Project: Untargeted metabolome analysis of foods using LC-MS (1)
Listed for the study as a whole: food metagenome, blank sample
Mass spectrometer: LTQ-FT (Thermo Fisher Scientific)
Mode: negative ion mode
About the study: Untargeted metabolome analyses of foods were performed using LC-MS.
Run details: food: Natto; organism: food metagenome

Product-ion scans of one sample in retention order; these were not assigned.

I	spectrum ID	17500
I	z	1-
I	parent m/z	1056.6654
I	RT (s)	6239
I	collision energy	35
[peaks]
452.3481,71;
534.4673,59;
692.5909,158;
693.7103,94;
697.7261,39;
714.5797,186;
715.5840,115;
728.4736,35;
732.5210,54;
733.5705,46;
798.4995,60;
816.5056,303;
817.6040,243;
829.5155,124;
830.5469,97;
858.5010,36;
1038.5942,1000;
1039.6801,929
//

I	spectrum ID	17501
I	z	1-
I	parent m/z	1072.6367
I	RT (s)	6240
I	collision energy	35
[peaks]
339.3261,38;
452.4259,90;
466.5049,26;
550.3053,42;
692.5806,314;
706.5834,67;
729.5784,27;
730.5919,94;
748.4329,46;
812.3857,29;
830.5693,38;
831.5829,71;
832.5586,192;
844.7703,36;
845.6017,70;
874.4752,26;
1053.5820,360;
1054.6348,1000
//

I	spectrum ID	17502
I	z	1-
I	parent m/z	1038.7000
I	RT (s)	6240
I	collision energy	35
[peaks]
340.3060,19;
452.1771,20;
453.4369,33;
668.5273,19;
693.6603,57;
694.5726,94;
695.5525,84;
696.5172,38;
779.4539,14;
797.5570,15;
861.7615,19;
862.6915,23;
1001.7283,126;
1002.7744,48;
1017.6389,25;
1019.0785,165;
1019.7115,1000;
1020.6335,637
//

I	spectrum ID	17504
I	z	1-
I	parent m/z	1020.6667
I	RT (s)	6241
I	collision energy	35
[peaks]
339.2603,35;
340.2809,20;
452.4159,31;
453.3848,29;
666.5018,11;
678.6022,39;
679.5668,88;
680.6153,26;
692.5661,28;
693.5827,83;
694.7018,28;
776.4238,12;
777.5916,27;
846.6499,15;
985.6340,107;
986.6797,77;
1003.6903,1000;
1004.6646,550
//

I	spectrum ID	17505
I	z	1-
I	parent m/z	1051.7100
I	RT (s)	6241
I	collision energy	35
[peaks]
339.3228,16;
340.3202,16;
452.2754,17;
453.4544,17;
454.4481,11;
692.8432,23;
693.6771,32;
694.6125,47;
706.7106,17;
707.6636,37;
708.6584,47;
792.6866,12;
810.5641,14;
875.5680,12;
1014.6331,125;
1015.7620,46;
1032.6458,1000;
1033.6927,299
//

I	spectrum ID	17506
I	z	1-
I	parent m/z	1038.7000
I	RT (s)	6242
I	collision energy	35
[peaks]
339.2141,15;
340.2243,19;
341.3535,17;
452.2679,22;
453.4455,16;
454.4271,16;
693.7186,46;
694.5756,36;
695.5471,78;
696.6733,46;
709.7199,14;
862.7439,15;
863.6141,23;
1000.8114,20;
1001.8572,65;
1002.7802,115;
1019.5940,521;
1020.6370,1000
//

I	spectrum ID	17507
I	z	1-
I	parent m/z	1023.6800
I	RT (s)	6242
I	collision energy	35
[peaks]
339.1378,19;
340.3934,17;
453.3441,24;
454.2831,24;
678.6287,38;
679.6039,55;
680.7051,83;
681.6451,18;
693.6539,13;
694.6517,34;
734.1791,18;
782.6906,15;
796.4646,18;
862.5541,17;
986.7836,87;
987.7460,30;
1004.6504,1000;
1005.6222,490
//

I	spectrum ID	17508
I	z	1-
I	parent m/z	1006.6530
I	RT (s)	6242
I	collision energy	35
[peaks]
452.3863,37;
453.4248,22;
463.2802,17;
638.4813,16;
641.4659,25;
660.4181,26;
664.6170,162;
665.7604,100;
678.9788,32;
679.6795,42;
714.4390,25;
777.5529,30;
798.5415,36;
909.8313,17;
971.5795,39;
988.8574,428;
989.6472,1000;
990.2634,26
//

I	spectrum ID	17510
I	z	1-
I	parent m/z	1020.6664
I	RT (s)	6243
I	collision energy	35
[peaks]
339.3468,49;
436.4360,11;
452.3698,47;
665.4769,12;
678.5637,132;
692.6195,77;
762.6803,14;
776.4965,29;
794.5798,17;
845.6487,15;
859.5686,11;
976.8058,10;
984.6079,126;
1002.6062,1000
//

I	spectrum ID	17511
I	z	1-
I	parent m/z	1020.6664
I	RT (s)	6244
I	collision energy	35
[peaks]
339.2204,42;
452.4010,59;
453.4672,14;
665.5364,16;
678.5946,135;
679.6728,65;
692.6118,81;
693.5617,41;
762.5002,13;
776.4554,31;
777.5225,17;
780.4277,12;
794.6047,17;
845.5668,16;
984.6465,132;
985.6338,82;
1002.6277,1000;
1003.6313,644
//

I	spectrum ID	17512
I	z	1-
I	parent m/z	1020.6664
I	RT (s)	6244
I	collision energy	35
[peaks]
339.2978,30;
340.3809,22;
452.3370,33;
453.4290,23;
666.5813,12;
678.5868,40;
679.5830,108;
680.6202,35;
692.7440,25;
693.6304,55;
694.6785,22;
777.5996,29;
795.6294,14;
860.6848,11;
985.5983,107;
986.6251,64;
1003.6404,1000;
1004.6410,546
//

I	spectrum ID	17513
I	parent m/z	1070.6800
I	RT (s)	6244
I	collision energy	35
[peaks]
452.4076,65;
474.2771,18;
534.3539,48;
692.5511,46;
696.4626,20;
706.4815,109;
710.6794,36;
714.5436,65;
728.4993,95;
732.5093,18;
746.5033,34;
798.3434,21;
816.5725,171;
829.5145,41;
830.5483,104;
843.5233,111;
895.3848,18;
1052.5859,1000
//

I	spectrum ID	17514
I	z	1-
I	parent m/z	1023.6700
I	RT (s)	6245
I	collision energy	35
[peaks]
339.3173,31;
452.4079,16;
454.4556,14;
678.6251,38;
679.4763,120;
680.6882,83;
681.6254,20;
693.6467,38;
694.7430,20;
763.3945,24;
777.6254,15;
778.3788,56;
905.8632,21;
943.0404,16;
986.7520,91;
987.8147,24;
1004.6150,1000;
1005.7031,362
//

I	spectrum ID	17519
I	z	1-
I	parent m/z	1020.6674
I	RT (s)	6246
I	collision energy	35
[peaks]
339.3319,49;
452.3329,60;
651.6149,10;
665.6323,11;
678.6157,165;
692.6316,69;
776.6506,23;
780.5552,15;
794.5289,15;
845.6434,18;
984.6196,115;
1002.6313,1000
//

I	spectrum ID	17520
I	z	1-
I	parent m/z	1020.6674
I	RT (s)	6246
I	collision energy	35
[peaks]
339.3157,65;
452.3582,73;
453.4800,24;
665.4891,19;
678.5982,165;
679.6982,102;
692.6232,89;
693.6427,46;
762.5470,12;
776.5363,37;
777.5631,13;
780.4880,18;
794.4989,25;
845.6279,19;
984.6736,115;
985.6421,111;
1002.6781,1000;
1003.6309,887
//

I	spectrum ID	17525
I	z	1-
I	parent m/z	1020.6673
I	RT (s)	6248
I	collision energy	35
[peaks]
339.3316,36;
452.4418,46;
651.5380,12;
665.5468,14;
678.6089,140;
692.5582,77;
762.4474,12;
776.4490,28;
780.5773,15;
794.6011,21;
845.5682,13;
859.5872,12;
984.6885,143;
1002.6509,1000
//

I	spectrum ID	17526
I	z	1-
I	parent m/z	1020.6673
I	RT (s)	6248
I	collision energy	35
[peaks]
339.3675,51;
340.3254,15;
452.4127,60;
453.3757,26;
651.5575,13;
678.5830,148;
679.5443,113;
692.5396,71;
693.6595,59;
776.5188,29;
777.4955,17;
780.5142,13;
794.7006,20;
845.6609,20;
984.6604,97;
985.6653,132;
1002.7787,1000;
1003.6458,768
//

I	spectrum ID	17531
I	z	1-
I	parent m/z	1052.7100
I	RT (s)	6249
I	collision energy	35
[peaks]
340.2300,16;
454.3715,21;
465.7944,13;
667.3550,21;
707.6664,21;
708.5854,68;
709.5974,63;
710.6604,50;
778.6143,13;
780.4543,13;
796.5571,22;
808.4711,21;
972.6516,16;
1015.7034,21;
1016.6653,115;
1032.6362,76;
1033.7454,365;
1034.6986,1000
//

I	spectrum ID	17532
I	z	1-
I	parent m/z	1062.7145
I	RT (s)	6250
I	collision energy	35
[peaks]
335.3239,15;
353.3761,23;
470.5751,10;
480.4217,40;
693.6608,30;
711.6498,21;
720.5519,159;
804.6227,35;
818.5046,21;
822.4678,23;
852.0665,11;
983.0254,20;
1018.7380,11;
1026.6591,111;
1044.6277,1000
//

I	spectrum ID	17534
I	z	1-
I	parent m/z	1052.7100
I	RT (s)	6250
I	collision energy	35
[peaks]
339.3399,12;
453.2614,16;
454.3836,13;
667.6236,11;
707.5823,37;
708.6798,71;
709.6772,80;
710.7086,54;
778.5459,15;
779.5156,17;
807.4479,12;
876.6744,13;
877.6079,14;
921.7715,14;
1015.6537,28;
1016.8043,101;
1033.5618,334;
1034.6785,1000
//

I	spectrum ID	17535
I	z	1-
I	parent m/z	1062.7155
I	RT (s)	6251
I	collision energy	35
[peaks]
323.3271,12;
353.4025,38;
480.4434,65;
693.5834,38;
711.5673,10;
720.0464,19;
720.6664,158;
738.6716,11;
818.4475,11;
822.5292,36;
1024.5829,12;
1026.6138,155;
1044.6431,1000;
1045.4963,11
//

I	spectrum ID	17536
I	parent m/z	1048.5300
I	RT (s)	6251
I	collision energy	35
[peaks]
321.2851,13;
323.3063,12;
339.3031,38;
452.3712,58;
665.4633,19;
683.5303,11;
706.5560,195;
776.5707,23;
794.5376,27;
804.5132,11;
873.6238,27;
968.6335,12;
1012.6616,151;
1030.6042,1000
//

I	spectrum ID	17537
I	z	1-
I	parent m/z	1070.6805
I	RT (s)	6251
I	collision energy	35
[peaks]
339.3605,23;
363.1705,15;
452.5117,82;
474.3184,22;
534.4706,27;
687.8938,21;
706.5019,152;
710.6102,57;
728.5773,102;
745.9199,20;
746.5996,19;
798.4047,27;
816.4811,232;
843.0316,14;
843.6711,78;
895.4991,26;
1026.6450,25;
1052.6586,1000
//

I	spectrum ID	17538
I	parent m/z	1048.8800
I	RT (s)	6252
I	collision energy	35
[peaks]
323.2426,12;
339.2500,52;
452.3600,44;
665.5135,22;
683.4374,11;
706.6038,179;
776.4796,22;
794.5514,22;
873.6360,35;
917.6140,10;
1004.7510,10;
1012.6383,137;
1030.6570,1000;
1031.7440,38
//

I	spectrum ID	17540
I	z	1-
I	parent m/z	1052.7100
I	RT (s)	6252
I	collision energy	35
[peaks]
339.1954,20;
340.2708,22;
341.3537,14;
453.4534,25;
454.3937,22;
707.5781,40;
708.5963,94;
709.5651,91;
710.6625,40;
778.5573,14;
807.5669,17;
876.8397,18;
1014.8052,17;
1015.6989,87;
1016.6829,97;
1031.8016,28;
1033.6210,1000;
1034.7505,878
//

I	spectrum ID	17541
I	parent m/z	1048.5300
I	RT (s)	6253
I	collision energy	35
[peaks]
339.3405,34;
452.3611,48;
464.4338,13;
665.5947,20;
706.5416,201;
776.5889,32;
794.5530,26;
873.6947,20;
917.4923,10;
1012.5942,135;
1030.6904,1000
//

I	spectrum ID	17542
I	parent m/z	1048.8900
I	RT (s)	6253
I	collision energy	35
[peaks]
321.2963,11;
323.2339,13;
339.3593,38;
452.4511,48;
464.4669,12;
665.4620,18;
706.5923,188;
776.5869,40;
794.5702,23;
804.3892,16;
873.6058,26;
968.6733,11;
1004.7474,13;
1012.6470,144;
1030.6467,1000;
1031.6434,40
//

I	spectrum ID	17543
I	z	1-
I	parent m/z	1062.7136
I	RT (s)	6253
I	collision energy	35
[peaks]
353.3118,28;
464.3536,13;
480.5273,40;
693.5403,15;
720.6489,207;
804.4677,48;
818.5485,14;
822.6259,26;
887.7322,15;
931.5643,14;
1026.6519,108;
1044.6742,1000
//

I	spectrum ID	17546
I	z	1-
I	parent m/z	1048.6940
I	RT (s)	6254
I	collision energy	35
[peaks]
323.2908,12;
339.2798,34;
452.3896,51;
464.4834,10;
665.5787,19;
683.5746,11;
706.5615,203;
776.5723,39;
794.5024,24;
804.6107,14;
873.7810,20;
917.6438,11;
1012.7103,121;
1030.6296,1000
//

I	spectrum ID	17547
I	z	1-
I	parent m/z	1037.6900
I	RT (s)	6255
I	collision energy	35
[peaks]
339.2766,25;
340.3507,26;
452.4128,28;
453.4523,31;
454.4915,28;
666.5408,17;
667.5535,20;
692.6241,41;
693.5560,93;
694.6106,146;
695.6549,47;
778.5287,28;
796.4761,24;
861.7104,23;
1000.6743,125;
1001.6331,139;
1018.6835,1000;
1019.6873,886
//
